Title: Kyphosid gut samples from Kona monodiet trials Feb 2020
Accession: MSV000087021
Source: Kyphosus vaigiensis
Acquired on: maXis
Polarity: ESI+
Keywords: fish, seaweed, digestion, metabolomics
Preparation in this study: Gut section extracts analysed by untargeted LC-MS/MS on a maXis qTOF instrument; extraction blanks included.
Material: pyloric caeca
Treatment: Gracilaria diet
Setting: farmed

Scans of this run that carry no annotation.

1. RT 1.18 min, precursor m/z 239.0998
[
136.0692  100
119.0426  22
165.0505  21
123.0370  18
147.0386  13
91.0447  11
188.9194  8
137.0732  8
129.0991  6
]

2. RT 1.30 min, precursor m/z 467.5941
[
136.0555  100
112.0417  16
137.0590  12
216.0866  10
152.0512  8
120.0750  6
97.0210  4
]

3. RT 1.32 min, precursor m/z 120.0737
[
103.0459  100
91.0452  54
77.0292  37
104.0490  18
120.0722  17
95.0413  15
105.0365  14
118.0565  14
102.0385  8
78.0311  5
93.0498  4
106.0395  4
]

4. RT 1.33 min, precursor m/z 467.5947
[
136.0560  100
216.0846  21
112.0422  18
137.0570  11
81.0237  10
166.0793  9
152.0529  8
120.0718  6
119.0270  4
192.0727  4
217.0872  4
]

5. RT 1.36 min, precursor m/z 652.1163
[
152.0507  100
153.0528  16
81.0242  11
161.0556  10
385.0750  7
166.0811  4
305.0500  4
136.0536  3
]

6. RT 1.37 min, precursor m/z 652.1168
[
152.0517  100
161.0532  16
136.0559  10
153.0498  9
385.0798  7
81.0228  6
346.0183  4
]

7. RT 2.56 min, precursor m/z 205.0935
[
118.0578  100
146.0533  77
143.0670  36
144.0747  25
115.0467  23
132.0748  21
142.0581  16
130.0576  12
188.0662  12
170.0550  10
159.0878  8
119.0614  7
91.0462  6
117.0610  6
144.0380  4
]

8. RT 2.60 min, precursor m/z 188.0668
[
118.0576  100
143.0670  60
115.0469  29
146.0541  28
142.0597  24
117.0516  23
144.0743  22
91.0451  16
170.0556  10
119.0613  6
147.0582  5
116.0507  3
]

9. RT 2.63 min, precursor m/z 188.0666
[
118.0576  100
143.0667  73
115.0467  37
146.0544  30
91.0453  24
142.0592  23
144.0744  22
117.0511  19
119.0614  8
170.0563  7
116.0527  7
145.0784  4
155.0555  3
]

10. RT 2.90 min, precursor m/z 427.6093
[
136.0555  100
112.0436  12
152.0536  10
81.0239  7
216.0844  7
137.0568  6
]

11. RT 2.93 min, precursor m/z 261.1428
[
84.0348  100
86.0869  46
198.1091  27
142.0437  24
130.0430  18
169.0811  15
132.0950  14
152.1021  11
244.1138  10
114.0466  7
102.0472  7
170.1124  7
85.0192  4
151.1183  4
86.0501  4
85.0393  3
]

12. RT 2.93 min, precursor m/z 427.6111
[
136.0556  100
112.0424  17
152.0523  13
137.0576  10
81.0234  7
216.0840  7
]

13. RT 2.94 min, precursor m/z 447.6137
[
136.0556  100
152.0511  73
216.0832  18
175.0374  11
137.0587  11
135.0243  8
81.0236  5
119.0262  5
86.0868  5
161.0530  5
179.0431  4
125.0523  4
153.0501  4
126.0598  4
218.0785  4
110.0275  4
321.1096  4
155.0765  4
]

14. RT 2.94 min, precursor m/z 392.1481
[
136.0559  100
129.0951  28
112.0427  28
117.0297  28
152.0515  26
245.0934  16
162.0177  12
84.0709  12
120.0741  12
216.0835  11
84.0352  10
160.0738  9
130.0800  8
137.0596  8
119.0281  7
189.0833  7
81.0219  6
143.0449  6
171.0714  6
153.0369  5
179.0423  5
]

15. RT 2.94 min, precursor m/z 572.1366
[
136.0554  100
152.0510  43
112.0428  39
216.0838  31
492.0705  8
192.0730  8
81.0245  7
137.0574  7
153.0501  5
290.0537  5
332.0772  5
]

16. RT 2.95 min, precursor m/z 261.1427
[
84.0347  100
86.0870  72
142.0430  30
198.1090  25
130.0438  20
132.0972  18
169.0822  15
152.1017  11
114.0476  9
244.1144  8
170.1126  7
87.0910  6
102.0461  4
199.1124  4
245.1178  4
85.0394  4
86.0518  3
]

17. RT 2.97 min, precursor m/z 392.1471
[
136.0561  100
112.0429  47
152.0501  24
162.0157  21
117.0300  17
216.0850  15
129.0948  14
84.0711  13
120.0740  12
81.0230  10
160.0743  10
137.0576  9
245.0919  9
119.0277  8
130.0432  8
126.0594  8
179.0454  6
147.1074  6
235.1032  5
233.0550  5
263.1063  5
352.1694  5
356.1424  4
153.0517  4
173.1261  4
143.1118  4
]

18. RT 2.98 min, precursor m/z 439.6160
[
136.0556  100
152.0512  11
216.0845  11
137.0585  7
]

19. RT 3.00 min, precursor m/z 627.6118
[
136.0553  100
152.0510  59
112.0420  50
624.0342  40
216.0838  34
625.0405  13
161.0550  8
232.0783  7
81.0238  7
492.0713  7
217.0862  6
192.0746  6
137.0575  5
153.0555  5
332.0830  5
207.0753  4
305.0493  4
]

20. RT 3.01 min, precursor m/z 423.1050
[
136.0560  100
112.0432  56
81.0240  13
152.0525  12
137.0576  7
216.0829  5
127.0422  4
95.0166  4
161.0552  4
119.0293  3
]

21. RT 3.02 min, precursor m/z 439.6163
[
136.0556  100
152.0514  45
81.0236  11
112.0431  10
216.0847  9
137.0551  7
153.0538  5
126.0604  4
84.0374  3
379.0160  3
]

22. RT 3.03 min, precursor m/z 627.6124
[
136.0554  100
152.0514  53
112.0424  45
216.0842  42
624.0336  31
625.0354  16
81.0243  13
161.0545  8
217.0860  7
153.0522  7
192.0728  6
542.0051  5
232.0804  5
290.0494  4
135.0218  4
305.0593  4
]

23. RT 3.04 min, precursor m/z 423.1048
[
136.0564  100
112.0437  68
152.0494  32
81.0242  15
216.0826  10
113.0638  7
215.1372  5
84.0336  4
135.0246  4
137.0577  4
127.0426  4
161.0643  4
113.0406  4
]

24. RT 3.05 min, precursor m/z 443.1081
[
152.0514  100
136.0557  74
216.0863  14
135.0244  12
81.0237  12
153.0551  7
129.0952  5
137.0583  4
161.0547  4
158.0853  3
153.0362  3
]

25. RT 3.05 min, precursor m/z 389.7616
[
136.0557  100
112.0432  28
216.0835  12
137.0577  10
152.0508  9
81.0232  9
95.0160  6
129.0998  4
117.0296  4
162.0149  3
]

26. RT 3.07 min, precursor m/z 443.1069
[
152.0511  100
136.0556  69
216.0857  15
135.0240  13
153.0521  9
127.0434  7
112.0432  6
119.0282  5
129.0979  5
126.0607  4
81.0251  4
]

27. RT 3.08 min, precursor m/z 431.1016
[
152.0512  100
112.0428  81
136.0560  16
81.0239  13
135.0232  10
153.0551  10
95.0163  5
161.0551  5
113.0455  4
216.1359  4
127.0441  4
305.0507  3
]

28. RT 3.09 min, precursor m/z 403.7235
[
152.0513  100
129.0958  46
136.0561  44
199.1037  43
169.0925  36
141.0961  29
116.0635  25
297.1924  18
284.1566  17
135.0230  17
81.0234  14
200.1349  13
84.0719  12
187.1028  12
112.0435  11
216.0844  11
227.0998  10
298.1981  7
127.0460  6
182.1300  5
186.1337  5
200.1050  5
210.1176  5
173.0903  5
325.1838  4
]

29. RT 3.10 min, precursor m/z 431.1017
[
152.0513  100
112.0429  80
136.0554  54
81.0238  17
161.0549  7
216.0816  7
135.0235  7
153.0501  6
305.0509  4
95.0154  3
]

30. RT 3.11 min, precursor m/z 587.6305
[
136.0557  100
152.0508  60
112.0427  45
216.0845  41
81.0243  19
161.0554  11
137.0580  8
558.0201  7
153.0554  6
192.0730  5
475.9917  5
332.0756  4
305.0517  4
119.0293  4
129.0956  4
217.0921  4
]

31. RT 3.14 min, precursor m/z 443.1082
[
152.0518  100
136.0560  57
81.0238  18
112.0427  11
127.0435  9
216.0851  8
130.0445  8
135.0240  7
153.0505  6
137.0609  6
116.0637  5
196.1415  5
120.0735  5
184.0693  5
143.1121  4
]

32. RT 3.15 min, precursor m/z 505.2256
[
171.1448  100
152.0515  71
136.0556  67
112.0427  39
213.1193  32
129.0953  25
250.1190  24
216.0851  20
438.1831  19
147.1088  18
310.1742  17
172.1474  15
153.0500  13
299.0993  13
199.1400  12
202.0801  12
230.0743  12
251.1212  12
127.0427  12
396.1132  12
339.0919  12
407.2288  11
130.0798  11
232.1073  11
81.0227  10
381.1625  10
195.1120  10
414.1290  10
104.0468  9
287.0943  9
292.0738  9
126.0463  9
113.0648  9
431.1494  9
486.1982  8
329.1097  8
]

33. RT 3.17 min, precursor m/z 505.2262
[
171.1453  100
152.0507  62
213.1206  42
136.0552  41
112.0430  35
250.1205  33
310.1731  28
129.0960  27
147.1068  21
127.0430  20
199.1401  19
195.1099  19
438.1829  15
396.1140  14
184.0676  13
407.2305  13
216.0847  12
287.0978  11
172.1455  11
126.0501  10
104.0454  10
187.1048  10
269.0901  9
233.0974  9
257.1210  9
130.0791  9
84.0721  9
413.1439  9
381.1608  8
414.1271  8
408.2294  8
232.1077  8
185.0528  8
311.1790  8
292.0712  8
171.1084  7
]

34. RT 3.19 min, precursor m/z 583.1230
[
136.0557  100
112.0431  81
152.0515  66
305.0504  25
81.0243  24
161.0558  19
216.0844  16
558.0091  11
153.0537  9
217.0844  8
385.0804  8
116.0661  5
127.0415  5
232.0766  5
137.0547  5
82.0265  5
207.0733  5
]

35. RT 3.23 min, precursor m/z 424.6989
[
120.0735  100
343.2091  19
255.1427  18
191.1139  13
121.0771  11
175.1144  9
288.0800  9
173.0520  7
140.0757  6
158.0863  6
103.0458  5
359.1208  4
136.0578  3
152.0518  3
272.1666  3
344.2097  3
]

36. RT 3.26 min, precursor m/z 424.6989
[
120.0733  100
343.2087  23
255.1441  14
121.0773  12
175.1141  9
129.0954  8
272.1704  8
288.0805  7
191.1152  7
173.0498  6
158.0880  5
231.0591  4
116.0639  4
159.0814  4
140.0751  4
136.0689  4
127.0439  4
145.0538  3
313.1116  3
169.0921  3
]

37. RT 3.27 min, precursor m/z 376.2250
[
173.1237  100
86.0865  19
136.0694  16
175.1046  16
129.0954  15
174.1281  14
130.0420  11
213.1193  10
325.1942  10
201.1198  9
158.0849  7
120.0726  6
241.0813  6
282.1516  6
123.0766  6
255.1520  6
157.0918  5
]

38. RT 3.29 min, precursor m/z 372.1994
[
173.1240  100
159.0712  28
86.0868  27
244.1632  20
187.1044  12
175.1062  11
129.0959  11
147.1079  10
201.1200  10
128.0999  10
136.0702  9
130.0787  6
141.0593  5
169.0936  4
215.1007  4
187.0688  3
87.0459  3
119.0436  3
245.1657  3
185.1584  3
]

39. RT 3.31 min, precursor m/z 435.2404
[
203.0987  100
244.1634  64
231.0935  36
140.0643  35
183.1451  30
110.0634  26
325.1880  22
168.0586  22
211.1431  21
169.0930  21
185.0882  18
358.2075  18
141.0967  17
129.0966  17
215.1345  16
204.1031  14
147.1069  14
396.2220  14
159.0715  14
84.0346  13
296.1581  13
84.0722  11
86.0872  10
226.1523  10
267.1042  10
341.1863  10
102.0455  9
280.1656  9
264.1684  9
155.0764  9
199.1070  8
158.0792  8
232.0970  8
184.1482  7
112.0685  7
228.1325  7
]

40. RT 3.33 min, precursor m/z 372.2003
[
173.1234  100
86.0872  39
175.1041  20
129.0951  18
128.1000  17
244.1642  16
159.0697  12
201.1192  11
147.1068  8
110.0643  8
141.0594  7
136.0690  7
130.0803  6
120.0743  6
187.0695  6
197.1257  5
261.1383  5
185.1620  5
84.0716  5
148.0564  5
187.1033  5
221.1023  5
143.1109  5
116.0637  4
199.1782  4
130.0443  4
102.0463  4
226.1513  4
288.2039  4
87.0445  4
]
